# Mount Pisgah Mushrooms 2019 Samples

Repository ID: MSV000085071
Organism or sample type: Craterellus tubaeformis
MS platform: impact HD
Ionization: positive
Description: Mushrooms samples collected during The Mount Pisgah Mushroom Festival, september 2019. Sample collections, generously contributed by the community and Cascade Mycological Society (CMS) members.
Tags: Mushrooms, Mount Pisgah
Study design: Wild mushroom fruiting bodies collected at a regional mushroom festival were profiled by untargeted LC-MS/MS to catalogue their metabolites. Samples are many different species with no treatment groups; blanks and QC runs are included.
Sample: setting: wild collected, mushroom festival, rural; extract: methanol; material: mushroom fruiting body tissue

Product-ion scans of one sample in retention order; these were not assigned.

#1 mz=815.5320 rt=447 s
- 337.2643: 2
- 338.2657: 2
- 339.2699: 1
- 359.2472: 1
- 491.2956: 1
- 507.2921: 2
- 508.2926: 1
- 535.2858: 22
- 536.2892: 6
- 537.2934: 1
- 639.4963: 5
- 640.4990: 2
- 681.5083: 1
- 815.5315: 100

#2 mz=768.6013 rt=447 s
- 144.0792: 10
- 162.0901: 4
- 236.1343: 44
- 237.1351: 4
- 456.3635: 12
- 457.3672: 4
- 474.3754: 87
- 475.3782: 23
- 480.3641: 6
- 494.3464: 9
- 498.3765: 34
- 510.3403: 7
- 512.3572: 38
- 513.3621: 6
- 528.3539: 7
- 529.3543: 3
- 530.3583: 4
- 615.4965: 3
- 628.4802: 3
- 668.5085: 5
- 680.5173: 6
- 732.5791: 7
- 733.5820: 4
- 734.5952: 21
- 735.5935: 11
- 736.5982: 4
- 747.6070: 4
- 748.5756: 16
- 749.5770: 7
- 750.5898: 71
- 751.5917: 39
- 752.5967: 8
- 765.5670: 3
- 765.6395: 4
- 766.5842: 100
- 768.6006: 82

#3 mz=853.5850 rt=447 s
- 81.0390: 3
- 95.0560: 5
- 105.0437: 3
- 109.0736: 4
- 121.0759: 3
- 123.0911: 2
- 135.0928: 3
- 149.1086: 4
- 151.1249: 4
- 153.1086: 3
- 163.1263: 3
- 177.1443: 3
- 243.1955: 2
- 245.2130: 6
- 261.2057: 5
- 263.2234: 13
- 319.2534: 3
- 335.2471: 9
- 337.2640: 100
- 338.2706: 22
- 339.2794: 9
- 340.2784: 4
- 513.3053: 3
- 587.5130: 3
- 599.5008: 22
- 600.5051: 10
- 601.5130: 2
- 617.5153: 22
- 618.5152: 11
- 619.5206: 3
- 767.6204: 3
- 768.6223: 2
- 849.7337: 11
- 850.7419: 8
- 851.5457: 3
- 853.5922: 4

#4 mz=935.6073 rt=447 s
- 149.0726: 1
- 255.1582: 1
- 313.1667: 2
- 315.1838: 1
- 329.1629: 7
- 330.1673: 2
- 331.1795: 3
- 525.3179: 1
- 627.4039: 4
- 628.4030: 1
- 629.4117: 4
- 630.4211: 2
- 643.3986: 4
- 643.4803: 1
- 644.3989: 2
- 645.4149: 4
- 646.4130: 1
- 647.4319: 1
- 659.3946: 6
- 660.3937: 2
- 661.4126: 2
- 688.4307: 1
- 689.4327: 1
- 757.4337: 1
- 771.5184: 1
- 772.5295: 1
- 789.5291: 1
- 801.5264: 1
- 802.5244: 1
- 919.6131: 2
- 920.6229: 1
- 931.5600: 1
- 932.5784: 2
- 932.6536: 1
- 933.5957: 2
- 935.6067: 100

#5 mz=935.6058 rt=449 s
- 105.0427: 1
- 119.0609: 1
- 122.0711: 1
- 315.1795: 1
- 329.1628: 12
- 330.1661: 3
- 331.1809: 1
- 347.1696: 1
- 621.4235: 1
- 629.4171: 3
- 630.4224: 1
- 643.3937: 4
- 644.4030: 2
- 645.4084: 2
- 659.3909: 6
- 660.3915: 2
- 661.4131: 2
- 757.4432: 1
- 799.5021: 1
- 801.5257: 2
- 802.5333: 1
- 896.6068: 1
- 931.5817: 1
- 932.5732: 1
- 933.5910: 2
- 933.7170: 1
- 935.6064: 100

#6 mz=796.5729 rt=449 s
- 184.0541: 24
- 185.0592: 2
- 236.1362: 3
- 317.1985: 7
- 429.2560: 2
- 474.3748: 4
- 519.2550: 2
- 557.2662: 3
- 693.5105: 2
- 709.5048: 100
- 710.5068: 51
- 711.5134: 20
- 712.5168: 4
- 720.5791: 4
- 722.5382: 5
- 723.5400: 4
- 736.6113: 13
- 737.4928: 5
- 737.5684: 3
- 737.6169: 5
- 738.5009: 3
- 766.5878: 4
- 767.5860: 2
- 775.5941: 3
- 776.5983: 3
- 793.6099: 8
- 794.6071: 4
- 794.6921: 2
- 796.5743: 36

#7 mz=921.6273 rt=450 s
- 86.0669: 1
- 91.0243: 1
- 101.0430: 1
- 104.0793: 1
- 105.0433: 1
- 119.0576: 1
- 132.0767: 1
- 147.0942: 1
- 166.0667: 1
- 171.1021: 1
- 173.1104: 1
- 210.1198: 1
- 215.1251: 1
- 237.1494: 1
- 249.1480: 1
- 261.1203: 1
- 315.1841: 3
- 316.1887: 1
- 629.4197: 13
- 630.4231: 6
- 631.4233: 1
- 645.4142: 6
- 646.4180: 3
- 647.4188: 1
- 757.4307: 1
- 758.4407: 1
- 799.4963: 1
- 864.6280: 1
- 865.6409: 1
- 882.6318: 1
- 883.6453: 1
- 917.7223: 1
- 918.6989: 1
- 919.5986: 1
- 919.6780: 1
- 921.6270: 100

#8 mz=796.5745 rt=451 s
- 184.0537: 37
- 236.1320: 4
- 287.1839: 4
- 317.1983: 4
- 415.2746: 3
- 474.3716: 7
- 498.3729: 5
- 519.2518: 15
- 557.2665: 16
- 558.2762: 3
- 709.5051: 100
- 710.5066: 45
- 711.5179: 14
- 712.5283: 5
- 720.5826: 3
- 722.5271: 4
- 736.6163: 12
- 737.5005: 3
- 737.6089: 8
- 738.6046: 3
- 758.5888: 3
- 759.3889: 3
- 759.6063: 3
- 760.6067: 4
- 766.5898: 7
- 767.5850: 4
- 775.5913: 8
- 776.6045: 7
- 777.6080: 3
- 778.6239: 5
- 793.4911: 7
- 793.6078: 11
- 794.5027: 3
- 794.6132: 8
- 794.6862: 3
- 796.5734: 33

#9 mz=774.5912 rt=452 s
- 144.0783: 2
- 162.0917: 1
- 225.2052: 1
- 236.1340: 10
- 237.1355: 1
- 299.2464: 9
- 300.2514: 2
- 337.2639: 7
- 338.2688: 2
- 480.3659: 4
- 481.3679: 2
- 494.3443: 3
- 495.3489: 1
- 496.3584: 2
- 497.2701: 5
- 498.2729: 1
- 498.3762: 22
- 499.3808: 7
- 500.3788: 1
- 512.3558: 19
- 513.3599: 6
- 514.3645: 2
- 535.2855: 10
- 536.2919: 2
- 561.4858: 4
- 562.4904: 2
- 601.4787: 4
- 602.4822: 1
- 753.6004: 1
- 758.5960: 10
- 759.6006: 4
- 760.6036: 1
- 771.5215: 2
- 772.5270: 1
- 772.5702: 1
- 774.5913: 100

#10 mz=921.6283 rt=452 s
- 95.0565: 1
- 105.0434: 1
- 109.0752: 1
- 132.0782: 2
- 159.0928: 1
- 161.0768: 1
- 166.0628: 1
- 248.8458: 1
- 299.1884: 1
- 315.1851: 2
- 316.1834: 1
- 337.2617: 1
- 589.4213: 1
- 590.4375: 1
- 591.4459: 1
- 608.4323: 1
- 629.4195: 13
- 630.4240: 6
- 631.4380: 2
- 645.4182: 8
- 646.4185: 4
- 737.4183: 1
- 738.4250: 1
- 739.4232: 1
- 757.4456: 1
- 758.5994: 1
- 799.4977: 1
- 800.4951: 1
- 864.6340: 1
- 865.6191: 1
- 917.6812: 1
- 918.6393: 1
- 919.5312: 1
- 919.6094: 2
- 919.7299: 1
- 921.6270: 100

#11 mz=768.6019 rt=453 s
- 144.0788: 6
- 162.0913: 3
- 236.1343: 36
- 237.1364: 4
- 456.3650: 15
- 457.3671: 5
- 474.3755: 95
- 475.3791: 25
- 476.3816: 5
- 494.3444: 10
- 496.3612: 6
- 498.3762: 10
- 512.3554: 29
- 513.3550: 9
- 528.3511: 4
- 528.3867: 4
- 628.4782: 4
- 638.4983: 3
- 639.5063: 7
- 668.5139: 3
- 680.5118: 9
- 681.5067: 5
- 722.6033: 4
- 732.5840: 13
- 733.5831: 6
- 734.5965: 51
- 735.5994: 29
- 736.6010: 6
- 747.5955: 4
- 748.5786: 4
- 750.5903: 100
- 751.5947: 55
- 752.5968: 14
- 765.6235: 3
- 766.5818: 46
- 768.6002: 64

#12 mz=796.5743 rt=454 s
- 184.0546: 17
- 236.1351: 4
- 317.2013: 4
- 337.2620: 2
- 474.3782: 4
- 498.3734: 3
- 693.5085: 2
- 709.4197: 2
- 709.5030: 100
- 710.5052: 44
- 711.5114: 15
- 712.5150: 5
- 722.5340: 6
- 723.5349: 3
- 736.6114: 18
- 737.4996: 5
- 737.6134: 7
- 738.5045: 3
- 738.6133: 3
- 759.3955: 8
- 760.4030: 4
- 760.6170: 3
- 766.5789: 3
- 775.5952: 3
- 776.6079: 4
- 777.6035: 2
- 793.6142: 11
- 794.6152: 8
- 796.5766: 33

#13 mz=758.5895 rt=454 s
- 184.0540: 54
- 236.1321: 7
- 259.2280: 6
- 263.2216: 5
- 276.2546: 21
- 277.2580: 5
- 391.2733: 4
- 393.2859: 5
- 415.2808: 4
- 461.1968: 11
- 477.1942: 9
- 498.3712: 16
- 499.3786: 4
- 500.3904: 10
- 558.5244: 8
- 575.5000: 9
- 576.5131: 5
- 597.4783: 9
- 598.4845: 5
- 599.4983: 14
- 601.5171: 10
- 657.5055: 8
- 658.5158: 4
- 671.5201: 100
- 672.5248: 45
- 673.5032: 40
- 674.5038: 15
- 684.5535: 18
- 685.5626: 8
- 701.4913: 5
- 738.5834: 5
- 744.5849: 6
- 755.4170: 4
- 755.5729: 14
- 756.5799: 9
- 758.5917: 75

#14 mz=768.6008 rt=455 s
- 144.0793: 6
- 236.1332: 36
- 237.1375: 4
- 456.3643: 12
- 457.3675: 6
- 474.3744: 84
- 475.3770: 27
- 476.3862: 4
- 494.3458: 10
- 496.3603: 5
- 498.3729: 6
- 512.3546: 25
- 513.3576: 7
- 528.3854: 6
- 628.4798: 4
- 638.5011: 4
- 639.5059: 6
- 640.4852: 3
- 668.5095: 3
- 680.5090: 11
- 681.4760: 5
- 681.5125: 5
- 685.5065: 3
- 722.5950: 4
- 732.5785: 9
- 733.5884: 5
- 734.5946: 53
- 735.5990: 25
- 736.6022: 8
- 748.5770: 3
- 750.5904: 100
- 751.5942: 53
- 752.5969: 15
- 753.5984: 3
- 766.5815: 42
- 768.5992: 57

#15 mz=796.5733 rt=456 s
- 124.0164: 3
- 184.0537: 21
- 236.1322: 3
- 317.1981: 7
- 457.1700: 2
- 461.1973: 2
- 474.3724: 6
- 498.3712: 4
- 500.3885: 2
- 693.5128: 5
- 709.5029: 100
- 710.5058: 55
- 711.5125: 22
- 712.5165: 5
- 722.5300: 5
- 723.5386: 4
- 736.6092: 15
- 737.4950: 8
- 737.6109: 8
- 738.5001: 4
- 759.3953: 16
- 760.4009: 5
- 760.6107: 3
- 761.4049: 2
- 766.5898: 3
- 775.5943: 3
- 776.6020: 4
- 777.6123: 2
- 778.6221: 4
- 793.6142: 24
- 794.6199: 13
- 794.6923: 3
- 796.5728: 47

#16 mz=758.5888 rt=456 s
- 184.0545: 49
- 185.0545: 5
- 236.1336: 6
- 263.2236: 5
- 391.2811: 3
- 415.2756: 8
- 460.3676: 4
- 461.1968: 7
- 477.1936: 5
- 496.3561: 4
- 497.3694: 5
- 498.3785: 13
- 500.3892: 8
- 575.5012: 9
- 596.4759: 4
- 597.4839: 9
- 599.5009: 13
- 600.5061: 4
- 601.5148: 8
- 602.5231: 5
- 615.4896: 5
- 655.5206: 4
- 657.5162: 5
- 671.5200: 100
- 672.5234: 48
- 673.5048: 35
- 674.5021: 13
- 684.5543: 14
- 685.5586: 8
- 701.4942: 4
- 737.5995: 5
- 744.5759: 7
- 745.5793: 5
- 755.5666: 13
- 756.5765: 8
- 758.5909: 68

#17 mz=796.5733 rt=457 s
- 184.0546: 13
- 236.1344: 3
- 317.1955: 4
- 431.2729: 2
- 474.3784: 4
- 498.3777: 3
- 521.3170: 3
- 654.4850: 2
- 693.4933: 2
- 709.5014: 100
- 710.5059: 49
- 711.5140: 18
- 712.5175: 4
- 722.5374: 5
- 736.6075: 14
- 737.4997: 5
- 737.6087: 6
- 738.5023: 2
- 738.6208: 2
- 759.3975: 9
- 760.4018: 4
- 760.6111: 2
- 775.5948: 3
- 776.6183: 3
- 792.6288: 3
- 793.6077: 10
- 794.6202: 8
- 796.5715: 36

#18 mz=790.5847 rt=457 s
- 118.0621: 10
- 182.0568: 6
- 236.1351: 10
- 282.1190: 17
- 463.2989: 6
- 478.3491: 7
- 498.3817: 15
- 511.3241: 7
- 550.3688: 10
- 564.3895: 8
- 574.4195: 8
- 575.3865: 11
- 575.5047: 7
- 615.4221: 40
- 616.4265: 21
- 661.4858: 27
- 662.4628: 10
- 662.4843: 11
- 685.5041: 14
- 686.5064: 13
- 687.5162: 8
- 688.5220: 6
- 701.4958: 64
- 702.4943: 100
- 703.5064: 88
- 704.5193: 35
- 705.5208: 6
- 709.5034: 56
- 736.6074: 19
- 759.3960: 12
- 773.5889: 7
- 774.5897: 14
- 775.5836: 8
- 786.5438: 11
- 787.5446: 47
- 788.5815: 33

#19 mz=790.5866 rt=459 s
- 282.1172: 14
- 313.2628: 25
- 314.2637: 20
- 337.2651: 15
- 338.2685: 15
- 366.2153: 13
- 478.3432: 12
- 498.3726: 12
- 510.3216: 15
- 511.2824: 54
- 512.2902: 13
- 535.2857: 81
- 536.2919: 23
- 574.4246: 12
- 575.3903: 14
- 575.5038: 14
- 576.5093: 18
- 615.4246: 43
- 615.4926: 28
- 616.4304: 22
- 616.4960: 14
- 661.4899: 25
- 662.4833: 13
- 685.5024: 16
- 701.4983: 60
- 702.4943: 100
- 703.5093: 89
- 704.5119: 36
- 709.5021: 52
- 736.6121: 18
- 737.6131: 11
- 774.5943: 14
- 786.5388: 23
- 787.5433: 76
- 788.5669: 38
- 788.6483: 22

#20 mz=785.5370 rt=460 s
- 95.0572: 4
- 109.0752: 3
- 184.0543: 18
- 195.0802: 4
- 239.2220: 6
- 245.2107: 4
- 263.2230: 12
- 313.2636: 100
- 314.2678: 22
- 337.2638: 84
- 338.2678: 17
- 470.3821: 4
- 488.3898: 6
- 509.3214: 10
- 510.3252: 5
- 511.2854: 17
- 526.4048: 5
- 535.2889: 26
- 575.4038: 4
- 575.5016: 47
- 576.5061: 19
- 577.5044: 3
- 615.4251: 10
- 615.4944: 9
- 685.5015: 8
- 696.5015: 4
- 697.5331: 7
- 698.5137: 4
- 701.4993: 18
- 702.4966: 26
- 703.5139: 12
- 739.4249: 4
- 764.6110: 9
- 782.6183: 95
- 783.6220: 58
- 785.5369: 49

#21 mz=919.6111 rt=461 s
- 72.0582: 1
- 88.0815: 1
- 95.0572: 1
- 125.0735: 1
- 130.0273: 1
- 130.0618: 1
- 132.0795: 1
- 240.1695: 1
- 259.1921: 1
- 273.1699: 3
- 274.1776: 1
- 313.1672: 9
- 314.1712: 2
- 315.1800: 2
- 331.1723: 1
- 389.2415: 1
- 591.4412: 1
- 603.4131: 1
- 605.4083: 1
- 606.4271: 1
- 627.4044: 7
- 628.4069: 3
- 629.4205: 6
- 630.4277: 4
- 631.4468: 1
- 641.2604: 1
- 643.4005: 7
- 644.4009: 2
- 645.4122: 2
- 737.4137: 1
- 758.5902: 1
- 880.6160: 1
- 881.6321: 1
- 916.6216: 1
- 917.6232: 2
- 919.6120: 100

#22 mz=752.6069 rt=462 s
- 236.1339: 10
- 456.3627: 4
- 474.3749: 27
- 475.3793: 8
- 478.3475: 3
- 496.3605: 11
- 497.3648: 3
- 498.3720: 2
- 732.5828: 2
- 734.5953: 100
- 735.5988: 53
- 736.6008: 13
- 737.6011: 3
- 749.5789: 5
- 750.5894: 8
- 752.6047: 10

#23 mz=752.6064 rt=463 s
- 236.1339: 9
- 456.3643: 4
- 474.3748: 28
- 475.3791: 10
- 478.3485: 3
- 496.3598: 11
- 497.3640: 3
- 734.5952: 100
- 735.5992: 54
- 736.6016: 14
- 737.6040: 2
- 749.5778: 4
- 750.5890: 7
- 752.6049: 8

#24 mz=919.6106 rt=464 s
- 107.0593: 1
- 119.0593: 1
- 135.0937: 1
- 147.0559: 1
- 148.0343: 1
- 159.0947: 1
- 245.1778: 1
- 257.1749: 1
- 259.1929: 1
- 273.1717: 6
- 274.1763: 3
- 275.1828: 1
- 313.1666: 10
- 314.1705: 2
- 315.1832: 1
- 331.1760: 1
- 347.2125: 1
- 589.4196: 1
- 590.4282: 1
- 591.4314: 1
- 605.4073: 1
- 606.4188: 1
- 607.4306: 1
- 627.3991: 7
- 628.4127: 3
- 629.4187: 7
- 630.4235: 2
- 643.3969: 6
- 644.4007: 3
- 645.4102: 1
- 647.4286: 1
- 880.6213: 2
- 881.6279: 3
- 882.6309: 1
- 917.5926: 1
- 919.6102: 100

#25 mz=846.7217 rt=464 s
- 144.0786: 1
- 152.0859: 2
- 162.0907: 1
- 170.1003: 1
- 223.0441: 1
- 236.1350: 4
- 240.1802: 8
- 241.1807: 1
- 258.1943: 1
- 299.0522: 1
- 314.2227: 1
- 337.2652: 1
- 338.2722: 1
- 355.0632: 3
- 480.3652: 4
- 481.3696: 1
- 498.3729: 12
- 499.3784: 3
- 500.3837: 1
- 566.4777: 2
- 567.4785: 1
- 568.4907: 1
- 572.4290: 3
- 573.4338: 1
- 584.4877: 18
- 585.4902: 7
- 586.4985: 4
- 587.5064: 1
- 591.4413: 1
- 734.5969: 1
- 758.5895: 1
- 843.5750: 2
- 843.6598: 1
- 844.5750: 1
- 844.7095: 1
- 846.7215: 100

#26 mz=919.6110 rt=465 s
- 105.0432: 3
- 119.0580: 3
- 145.0805: 4
- 149.1078: 3
- 171.0979: 3
- 175.0935: 3
- 259.1911: 3
- 273.1750: 4
- 275.1844: 4
- 299.1860: 3
- 313.1650: 11
- 315.1822: 10
- 331.1769: 25
- 333.1963: 14
- 589.4181: 3
- 591.4395: 9
- 607.4366: 3
- 613.4203: 5
- 615.4347: 3
- 627.4107: 9
- 628.4005: 6
- 629.4179: 18
- 630.4150: 4
- 643.3992: 6
- 644.4020: 4
- 645.4155: 24
- 646.4171: 12
- 647.4250: 12
- 648.4340: 4
- 737.4214: 4
- 738.4215: 3
- 881.6266: 4
- 915.6997: 5
- 916.7012: 3
- 917.5973: 18
- 919.6130: 100

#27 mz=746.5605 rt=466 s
- 89.0346: 2
- 144.0762: 5
- 236.1339: 29
- 237.1370: 3
- 331.1854: 2
- 456.3606: 12
- 461.2052: 5
- 463.2207: 2
- 470.3444: 4
- 474.3757: 61
- 475.3796: 13
- 476.3811: 3
- 484.3640: 3
- 485.3591: 4
- 488.3491: 5
- 490.3152: 3
- 494.3511: 3
- 496.3623: 10
- 498.3990: 3
- 508.3244: 12
- 509.3289: 5
- 510.3399: 5
- 603.5364: 3
- 608.5117: 3
- 659.4914: 2
- 661.4876: 3
- 730.5634: 6
- 732.5916: 5
- 733.5822: 2
- 734.5944: 65
- 743.4638: 14
- 743.5678: 15
- 744.4601: 7
- 744.5731: 14
- 744.6331: 3
- 746.5587: 100

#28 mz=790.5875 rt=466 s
- 282.1187: 13
- 313.2642: 7
- 317.1982: 7
- 352.2004: 6
- 354.1440: 8
- 391.2742: 9
- 478.3471: 22
- 498.3742: 8
- 511.2842: 15
- 535.2870: 26
- 550.3705: 12
- 574.4236: 12
- 575.3924: 20
- 576.3927: 7
- 599.4323: 8
- 615.4233: 57
- 615.4952: 11
- 616.4257: 17
- 643.4230: 7
- 661.4879: 24
- 662.4626: 15
- 662.4880: 15
- 663.4651: 7
- 685.5031: 22
- 686.5039: 14
- 687.5141: 11
- 701.4996: 38
- 702.4947: 100
- 703.5073: 96
- 704.5169: 33
- 705.5151: 7
- 709.5031: 58
- 736.6064: 21
- 787.5968: 16
- 788.5829: 17
- 788.6307: 18

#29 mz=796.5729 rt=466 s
- 184.0535: 6
- 317.1976: 5
- 693.5078: 2
- 709.5038: 100
- 710.5068: 47
- 711.5120: 16
- 712.5165: 3
- 722.5391: 7
- 736.6093: 11
- 737.5015: 4
- 737.6153: 5
- 738.5073: 3
- 759.3952: 2
- 776.6077: 3
- 792.5318: 3
- 792.6299: 3
- 793.5379: 6
- 793.6124: 5
- 794.5358: 2
- 794.6180: 4
- 796.5734: 35

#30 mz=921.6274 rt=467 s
- 119.0592: 1
- 133.0772: 1
- 299.1855: 1
- 315.1825: 1
- 331.1795: 12
- 332.1824: 2
- 333.1929: 6
- 334.1964: 1
- 591.4423: 1
- 607.4374: 1
- 613.4195: 3
- 614.4224: 1
- 627.4011: 1
- 629.4189: 1
- 645.4130: 13
- 646.4145: 5
- 647.4276: 5
- 648.4309: 2
- 737.4109: 1
- 739.4304: 1
- 758.5897: 1
- 865.5479: 1
- 917.5969: 1
- 918.5988: 2
- 919.6091: 3
- 921.6276: 100

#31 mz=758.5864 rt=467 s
- 144.0794: 3
- 184.0533: 31
- 185.0587: 3
- 236.1344: 7
- 317.1944: 6
- 393.2899: 2
- 415.2808: 5
- 461.2006: 3
- 475.3810: 4
- 476.3765: 3
- 497.3572: 3
- 498.3710: 11
- 499.3720: 3
- 500.3894: 5
- 575.4999: 4
- 599.5013: 7
- 600.5095: 3
- 601.5281: 2
- 655.4892: 3
- 655.5246: 3
- 657.5073: 4
- 671.5184: 100
- 672.5229: 57
- 673.5047: 24
- 674.5065: 10
- 684.5479: 17
- 685.5477: 4
- 686.5543: 3
- 699.5165: 3
- 736.6077: 5
- 737.6036: 17
- 738.6097: 3
- 744.5701: 5
- 755.5662: 15
- 756.5715: 10
- 758.5888: 70

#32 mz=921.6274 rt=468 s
- 119.0599: 1
- 275.1870: 1
- 299.1841: 1
- 331.1778: 15
- 332.1841: 3
- 333.1942: 6
- 334.1977: 1
- 591.4390: 1
- 592.4408: 1
- 607.4363: 1
- 613.4244: 2
- 614.4236: 1
- 645.4133: 13
- 646.4170: 5
- 647.4263: 5
- 648.4308: 2
- 917.5945: 1
- 918.6005: 2
- 919.6118: 2
- 921.6266: 100

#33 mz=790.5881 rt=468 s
- 282.1199: 13
- 317.1970: 6
- 341.1346: 7
- 354.1461: 8
- 366.2166: 8
- 478.3468: 15
- 498.3802: 6
- 535.2882: 7
- 550.3672: 11
- 574.4211: 9
- 575.3933: 12
- 587.4256: 6
- 606.4333: 9
- 615.4242: 53
- 616.4283: 24
- 617.4301: 7
- 661.4897: 25
- 662.4581: 15
- 663.4654: 6
- 674.4890: 6
- 685.5065: 22
- 686.5055: 11
- 687.5140: 11
- 701.4995: 40
- 702.4949: 94
- 703.5066: 100
- 704.5125: 37
- 705.5183: 9
- 709.5026: 54
- 736.6091: 19
- 737.6085: 6
- 772.5928: 6
- 773.5818: 6
- 774.5905: 9
- 787.6081: 9
- 788.5945: 14

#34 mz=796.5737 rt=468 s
- 184.0553: 4
- 317.1985: 7
- 498.3754: 2
- 709.5031: 100
- 710.5072: 47
- 711.5151: 14
- 712.5201: 4
- 722.5406: 4
- 723.5436: 3
- 736.6075: 11
- 737.5009: 4
- 737.5646: 3
- 737.6139: 4
- 776.6092: 3
- 792.6304: 4
- 793.5461: 4
- 793.6196: 5
- 794.6046: 3
- 796.5750: 32

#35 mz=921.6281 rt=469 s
- 259.1944: 1
- 299.1897: 1
- 331.1786: 16
- 332.1830: 3
- 333.1942: 5
- 334.1970: 1
- 591.4418: 1
- 592.4509: 1
- 613.4235: 2
- 614.4276: 1
- 645.4136: 14
- 646.4177: 6
- 647.4268: 5
- 648.4311: 1
- 917.5923: 1
- 918.6013: 2
- 919.6038: 1
- 921.6276: 100

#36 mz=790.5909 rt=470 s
- 182.0611: 7
- 282.1172: 12
- 341.1374: 12
- 354.1450: 9
- 391.2740: 8
- 478.3449: 20
- 498.3777: 10
- 550.3701: 11
- 574.4205: 15
- 575.3926: 21
- 576.3942: 8
- 599.4340: 7
- 615.4252: 69
- 616.4249: 26
- 661.4905: 31
- 662.4684: 18
- 663.4709: 8
- 674.4979: 7
- 685.5015: 18
- 686.5084: 15
- 687.5146: 11
- 688.5192: 7
- 701.4970: 22
- 702.4953: 96
- 703.5103: 100
- 704.5173: 46
- 705.5153: 11
- 709.5044: 36
- 731.5089: 10
- 736.6087: 20
- 737.6117: 9
- 772.6009: 11
- 774.6014: 10
- 776.6073: 10
- 787.6015: 14
- 788.6022: 18

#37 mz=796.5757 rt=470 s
- 184.0542: 8
- 236.1341: 3
- 317.1983: 5
- 500.3918: 2
- 653.4807: 3
- 693.5081: 4
- 709.5039: 100
- 710.5096: 44
- 711.5146: 20
- 712.5252: 5
- 722.5318: 7
- 723.5345: 2
- 724.5493: 2
- 736.6071: 16
- 737.5136: 5
- 737.6135: 7
- 738.6066: 3
- 759.4093: 2
- 760.6133: 4
- 761.6118: 2
- 776.5970: 4
- 778.6183: 3
- 792.6288: 6
- 793.5391: 4
- 793.6295: 6
- 794.5424: 3
- 794.6185: 4
- 796.5735: 36

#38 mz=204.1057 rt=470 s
- 69.0372: 4
- 86.0642: 5
- 90.0266: 5
- 98.0687: 30
- 99.0737: 5
- 102.0278: 9
- 116.0459: 7
- 156.1517: 10
- 158.0956: 100
- 159.0985: 8
- 163.0085: 4
- 188.0201: 9
- 202.0953: 4

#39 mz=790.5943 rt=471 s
- 236.1333: 11
- 282.1195: 17
- 285.2303: 8
- 341.1342: 10
- 354.1443: 9
- 366.2187: 14
- 391.2768: 9
- 478.3474: 17
- 537.3625: 7
- 550.3694: 12
- 560.3978: 7
- 573.4130: 7
- 574.4185: 10
- 575.3953: 15
- 599.4286: 9
- 615.4237: 63
- 616.4276: 26
- 661.4891: 38
- 662.4694: 22
- 685.5042: 23
- 686.5118: 11
- 687.5190: 10
- 688.5228: 8
- 701.5000: 18
- 702.4952: 92
- 703.5087: 100
- 704.5164: 37
- 705.5199: 12
- 709.5062: 28
- 736.6143: 21
- 737.6147: 7
- 773.5923: 9
- 774.5909: 7
- 776.6128: 7
- 787.5989: 7
- 788.6102: 18

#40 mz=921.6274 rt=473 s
- 109.0746: 1
- 299.1872: 1
- 313.1666: 1
- 331.1785: 17
- 332.1825: 3
- 333.1923: 3
- 591.4392: 1
- 592.4453: 1
- 613.4222: 2
- 614.4311: 1
- 627.4029: 1
- 628.4074: 1
- 645.4131: 17
- 646.4172: 7
- 647.4256: 5
- 648.4286: 1
- 785.5389: 1
- 917.5943: 3
- 918.5970: 8
- 919.6039: 4
- 921.6269: 100
